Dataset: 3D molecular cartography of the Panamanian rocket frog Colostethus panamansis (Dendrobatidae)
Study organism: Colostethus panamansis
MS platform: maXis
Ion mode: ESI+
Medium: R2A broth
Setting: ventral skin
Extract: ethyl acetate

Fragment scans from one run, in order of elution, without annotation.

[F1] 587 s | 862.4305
masses <- c(600.258, 471.218, 443.230, 372.154, 326.170, 264.143, 263.138, 197.128, 169.133, 166.086)
heights <- c(19, 21, 21, 37, 67, 19, 100, 18, 38, 13)

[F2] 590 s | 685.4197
masses <- c(573.317, 572.394, 572.315, 412.192, 360.204, 340.155, 229.151, 216.147, 215.149, 215.128)
heights <- c(48, 30, 100, 26, 48, 26, 29, 35, 69, 43)

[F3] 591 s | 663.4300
masses <- c(439.282, 407.277, 328.129, 322.179, 295.113, 230.163, 229.155, 211.144, 183.153, 166.085)
heights <- c(9, 10, 11, 19, 9, 21, 100, 11, 31, 11)

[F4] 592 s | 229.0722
masses <- c(214.033, 213.038, 212.038, 186.059, 186.033, 160.030, 158.028, 125.070, 108.049)
heights <- c(6, 15, 100, 4, 4, 3, 25, 3, 12)

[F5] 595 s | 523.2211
masses <- c(395.153, 394.153, 377.153, 376.141, 348.147, 249.125, 201.123, 170.039, 136.073, 120.082)
heights <- c(19, 100, 12, 36, 25, 14, 16, 17, 14, 37)

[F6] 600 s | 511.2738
masses <- c(284.105, 283.104, 256.123, 255.116, 228.123, 227.123, 227.076, 197.131, 136.082, 130.069)
heights <- c(9, 11, 15, 96, 25, 100, 9, 10, 8, 12)

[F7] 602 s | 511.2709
masses <- c(413.168, 399.176, 291.155, 255.114, 227.118, 213.081, 211.100, 200.109, 130.065, 102.059)
heights <- c(10, 12, 12, 79, 100, 11, 15, 11, 11, 13)

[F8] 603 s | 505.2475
masses <- c(308.156, 279.164, 278.117, 212.117, 211.112, 201.124, 169.101, 152.069, 141.103, 120.079)
heights <- c(13, 17, 12, 22, 100, 13, 19, 12, 21, 31)

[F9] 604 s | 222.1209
masses <- c(209.009, 207.036, 190.998, 181.123, 121.084, 121.063, 120.081, 103.053)
heights <- c(14, 6, 6, 4, 8, 4, 100, 10)

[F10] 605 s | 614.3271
masses <- c(372.174, 354.168, 326.168, 259.091, 243.133, 241.081, 225.123, 213.082, 197.128, 102.055)
heights <- c(14, 56, 17, 28, 53, 46, 51, 17, 100, 30)

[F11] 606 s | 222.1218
masses <- c(209.017, 207.032, 191.013, 190.991, 169.035, 149.078, 121.077, 120.080, 103.054, 100.023)
heights <- c(100, 75, 59, 38, 31, 37, 36, 59, 57, 28)

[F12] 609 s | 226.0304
masses <- c(226.031, 179.054, 179.026, 178.016, 146.053, 132.007, 123.052, 120.995, 120.012, 111.050)
heights <- c(26, 9, 20, 100, 12, 20, 9, 33, 20, 12)

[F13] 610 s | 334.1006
masses <- c(231.059, 215.063, 214.055, 213.043, 203.060, 189.031, 186.038, 185.069, 182.085, 143.025)
heights <- c(35, 48, 48, 37, 62, 100, 34, 30, 34, 70)

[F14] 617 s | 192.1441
masses <- c(192.147, 166.080, 135.042, 121.066, 120.057, 119.051, 110.054, 109.053, 107.046, 103.051)
heights <- c(11, 5, 5, 5, 14, 100, 5, 7, 11, 6)

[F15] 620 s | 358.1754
masses <- c(229.057, 198.126, 198.100, 197.130, 184.075, 146.056, 141.066, 134.041, 120.076, 116.034)
heights <- c(7, 22, 7, 100, 7, 7, 11, 23, 9, 8)

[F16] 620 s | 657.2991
masses <- c(348.071, 333.146, 332.145, 314.137, 296.119, 235.093, 185.093, 157.097, 136.056, 120.082)
heights <- c(20, 16, 100, 11, 8, 36, 30, 12, 12, 10)

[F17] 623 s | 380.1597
masses <- c(291.167, 265.116, 247.105, 224.047, 219.109, 174.140, 156.035, 130.110, 124.066, 121.079)
heights <- c(65, 56, 66, 38, 90, 41, 100, 35, 37, 42)

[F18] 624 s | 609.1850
masses <- c(606.363, 563.157, 546.146, 545.134, 528.129, 527.108, 517.135, 500.127, 499.118, 197.130)
heights <- c(25, 43, 28, 100, 39, 78, 24, 25, 51, 29)

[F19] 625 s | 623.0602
masses <- c(558.013, 541.016, 540.008, 477.986, 475.964, 455.993, 415.982, 413.967, 393.981, 331.966)
heights <- c(34, 11, 100, 40, 17, 20, 18, 14, 21, 13)

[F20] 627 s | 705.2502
masses <- c(380.128, 349.069, 348.071, 213.012, 136.060)
heights <- c(5, 13, 100, 4, 50)

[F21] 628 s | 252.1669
masses <- c(236.119, 221.099, 209.114, 193.085, 191.141, 184.092, 182.106, 143.063, 133.101, 120.080)
heights <- c(48, 52, 55, 28, 26, 31, 30, 50, 25, 100)

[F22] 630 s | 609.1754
masses <- c(563.146, 546.125, 545.141, 544.142, 528.145, 527.120, 517.138, 500.135, 499.136, 136.071)
heights <- c(47, 15, 100, 19, 14, 58, 29, 14, 28, 14)

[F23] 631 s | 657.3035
masses <- c(380.160, 348.071, 333.144, 332.141, 314.140, 235.096, 229.160, 185.089, 157.098, 136.063)
heights <- c(10, 8, 12, 100, 9, 16, 7, 29, 10, 8)

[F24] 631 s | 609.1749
masses <- c(564.155, 563.148, 546.141, 545.141, 529.135, 528.144, 527.124, 517.141, 500.135, 499.136)
heights <- c(28, 44, 18, 100, 21, 18, 100, 23, 19, 64)

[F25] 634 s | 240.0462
masses <- c(209.059, 197.082, 195.115, 194.031, 193.029, 192.031, 142.055, 120.997, 120.010, 98.061)
heights <- c(14, 12, 10, 25, 14, 100, 13, 36, 11, 15)

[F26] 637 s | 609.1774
masses <- c(564.153, 563.148, 546.136, 545.135, 544.139, 528.128, 527.130, 517.137, 500.134, 499.127)
heights <- c(25, 50, 22, 91, 20, 19, 100, 35, 20, 54)

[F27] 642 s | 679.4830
masses <- c(550.217, 490.099, 401.223, 365.201, 354.113, 348.073, 333.210, 331.087, 294.106, 235.068)
heights <- c(51, 38, 37, 100, 43, 68, 57, 41, 38, 43)

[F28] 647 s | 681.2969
masses <- c(679.450, 679.259, 592.307, 592.268, 591.285, 550.209, 453.175, 367.141, 348.064, 136.062)
heights <- c(29, 100, 38, 30, 75, 36, 38, 29, 50, 35)

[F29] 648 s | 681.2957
masses <- c(679.244, 635.269, 591.271, 401.235, 383.204, 352.273, 348.060, 337.235, 232.110, 136.055)
heights <- c(100, 35, 39, 29, 39, 23, 25, 23, 25, 45)

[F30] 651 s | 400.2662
masses <- c(382.242, 364.230, 256.169, 224.098, 190.096, 188.110, 160.120, 150.056, 134.062, 120.083)
heights <- c(16, 22, 6, 7, 7, 9, 6, 100, 14, 8)

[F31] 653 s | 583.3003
masses <- c(475.990, 423.194, 339.163, 317.135, 310.159, 223.103, 193.049, 173.149, 136.072, 118.090)
heights <- c(92, 83, 77, 68, 75, 73, 69, 62, 67, 100)

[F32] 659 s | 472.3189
masses <- c(244.137, 243.135, 225.123, 213.168, 212.167, 198.133, 197.129, 184.168, 148.057, 132.102)
heights <- c(22, 100, 14, 11, 52, 16, 79, 72, 11, 21)

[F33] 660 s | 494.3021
masses <- c(431.180, 382.200, 381.200, 363.186, 335.195, 252.157, 190.087, 170.042, 152.029, 140.112)
heights <- c(5, 25, 100, 5, 9, 12, 5, 14, 9, 5)

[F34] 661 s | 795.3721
masses <- c(705.349, 659.309, 494.285, 437.149, 348.077, 274.171, 269.135, 216.113, 213.089, 212.160)
heights <- c(75, 45, 71, 51, 100, 42, 47, 47, 44, 54)

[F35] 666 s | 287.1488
masses <- c(269.125, 267.113, 226.106, 225.099, 224.096, 209.073, 198.081, 197.110, 130.062, 112.074)
heights <- c(18, 67, 23, 34, 100, 22, 17, 23, 16, 32)

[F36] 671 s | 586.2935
masses <- c(583.274, 558.011, 383.327, 354.167, 326.171, 270.092, 251.099, 233.110, 226.083, 201.121)
heights <- c(68, 85, 73, 100, 100, 71, 68, 90, 73, 69)

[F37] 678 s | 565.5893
masses <- c(478.216, 328.342, 327.334, 311.308, 310.312, 309.330, 299.307, 283.282, 282.277, 281.296)
heights <- c(8, 11, 20, 28, 100, 23, 29, 25, 87, 10)

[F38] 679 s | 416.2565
masses <- c(381.284, 336.228, 258.154, 257.146, 213.126, 211.144, 183.148, 169.134, 167.115, 158.112)
heights <- c(49, 15, 23, 100, 25, 64, 36, 15, 18, 20)

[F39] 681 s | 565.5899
masses <- c(328.337, 327.333, 311.307, 310.315, 309.326, 299.319, 299.295, 283.286, 282.285, 281.294)
heights <- c(14, 14, 20, 100, 24, 13, 14, 29, 90, 8)

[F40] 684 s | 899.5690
masses <- c(568.377, 567.367, 559.348, 455.294, 454.290, 342.213, 341.207, 333.179, 315.163, 212.164)
heights <- c(38, 58, 28, 45, 88, 37, 100, 22, 25, 32)

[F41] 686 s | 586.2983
masses <- c(558.005, 354.166, 341.204, 245.187, 215.137, 213.168, 212.165, 184.169, 144.046, 102.056)
heights <- c(24, 24, 21, 18, 27, 16, 100, 46, 16, 17)

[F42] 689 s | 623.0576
masses <- c(558.019, 541.010, 540.006, 477.989, 475.992, 455.979, 415.977, 413.971, 393.981, 331.955)
heights <- c(39, 12, 100, 35, 17, 17, 11, 15, 13, 14)

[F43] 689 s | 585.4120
masses <- c(341.207, 245.187, 243.139, 225.120, 215.135, 213.164, 212.166, 197.127, 184.167, 102.057)
heights <- c(35, 23, 10, 9, 24, 16, 100, 16, 53, 10)

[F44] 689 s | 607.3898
masses <- c(545.135, 527.133, 495.279, 494.288, 448.274, 381.197, 364.185, 363.186, 335.187, 305.235)
heights <- c(24, 12, 20, 100, 18, 68, 13, 41, 17, 15)

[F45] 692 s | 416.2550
masses <- c(381.293, 336.225, 291.167, 272.176, 271.165, 226.165, 225.155, 211.134, 197.163, 112.073)
heights <- c(39, 15, 30, 20, 100, 21, 40, 15, 20, 32)

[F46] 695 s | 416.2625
masses <- c(381.277, 374.175, 336.212, 291.171, 271.162, 225.164, 209.136, 197.175, 168.112, 112.073)
heights <- c(56, 14, 15, 21, 100, 23, 14, 16, 23, 19)

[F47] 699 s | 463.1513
masses <- c(301.068, 300.057, 299.061, 281.050, 227.017, 226.055, 226.030, 225.039, 223.060, 207.029)
heights <- c(15, 50, 100, 16, 20, 15, 15, 71, 65, 15)

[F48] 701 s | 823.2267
masses <- c(821.440, 821.373, 646.147, 555.038, 554.010, 297.214, 273.111, 243.032, 176.073, 154.074)
heights <- c(10, 8, 7, 8, 100, 8, 8, 12, 8, 8)

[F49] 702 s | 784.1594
masses <- c(782.636, 556.005, 381.172, 286.165, 246.105, 229.111, 209.073, 185.079, 156.080, 141.048)
heights <- c(61, 60, 53, 75, 52, 100, 66, 88, 52, 73)

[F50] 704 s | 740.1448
masses <- c(737.462, 382.189, 381.193, 381.155, 242.128, 232.082, 221.036, 185.074, 141.046, 138.089)
heights <- c(20, 23, 43, 32, 100, 23, 27, 41, 22, 43)

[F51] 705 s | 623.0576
masses <- c(558.017, 541.013, 540.005, 477.988, 475.990, 457.979, 455.985, 415.972, 413.976, 393.970)
heights <- c(30, 12, 100, 34, 17, 7, 21, 13, 13, 22)

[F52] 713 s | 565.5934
masses <- c(327.327, 312.308, 311.312, 310.309, 309.316, 299.319, 299.292, 283.266, 282.277, 281.269)
heights <- c(18, 13, 32, 100, 20, 11, 15, 14, 96, 10)

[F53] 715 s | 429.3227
masses <- c(427.336, 427.242, 285.177, 271.165, 252.078, 225.161, 221.036, 188.993, 159.038, 137.066)
heights <- c(28, 26, 30, 100, 26, 37, 28, 28, 32, 29)

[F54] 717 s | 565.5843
masses <- c(563.340, 327.327, 311.318, 310.309, 309.333, 299.297, 284.281, 283.292, 282.278, 281.296)
heights <- c(13, 26, 33, 99, 23, 32, 22, 28, 100, 23)

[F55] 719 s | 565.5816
masses <- c(563.311, 328.336, 327.331, 311.312, 310.315, 309.327, 299.297, 283.276, 282.284, 281.309)
heights <- c(10, 11, 22, 27, 98, 26, 15, 28, 100, 21)

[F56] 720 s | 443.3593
masses <- c(441.354, 441.270, 312.171, 285.182, 285.142, 255.184, 255.160, 241.181, 237.111, 201.006)
heights <- c(69, 100, 68, 81, 62, 58, 94, 63, 71, 58)

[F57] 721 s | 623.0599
masses <- c(558.015, 541.000, 540.002, 477.984, 475.988, 455.985, 415.971, 413.978, 393.965, 331.951)
heights <- c(40, 13, 100, 45, 22, 25, 15, 17, 24, 17)

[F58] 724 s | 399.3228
masses <- c(336.241, 308.115, 292.179, 291.176, 282.078, 243.102, 237.100, 221.041, 220.124, 153.040)
heights <- c(55, 28, 48, 80, 27, 30, 28, 100, 30, 28)

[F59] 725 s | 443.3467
masses <- c(441.296, 441.237, 425.447, 381.287, 300.204, 285.185, 221.091, 184.061, 183.063, 169.138)
heights <- c(74, 100, 61, 81, 96, 79, 61, 80, 71, 81)

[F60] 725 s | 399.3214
masses <- c(399.317, 397.317, 355.220, 337.230, 336.250, 325.124, 291.161, 223.071, 221.039, 123.025)
heights <- c(100, 18, 9, 10, 12, 7, 10, 7, 10, 8)
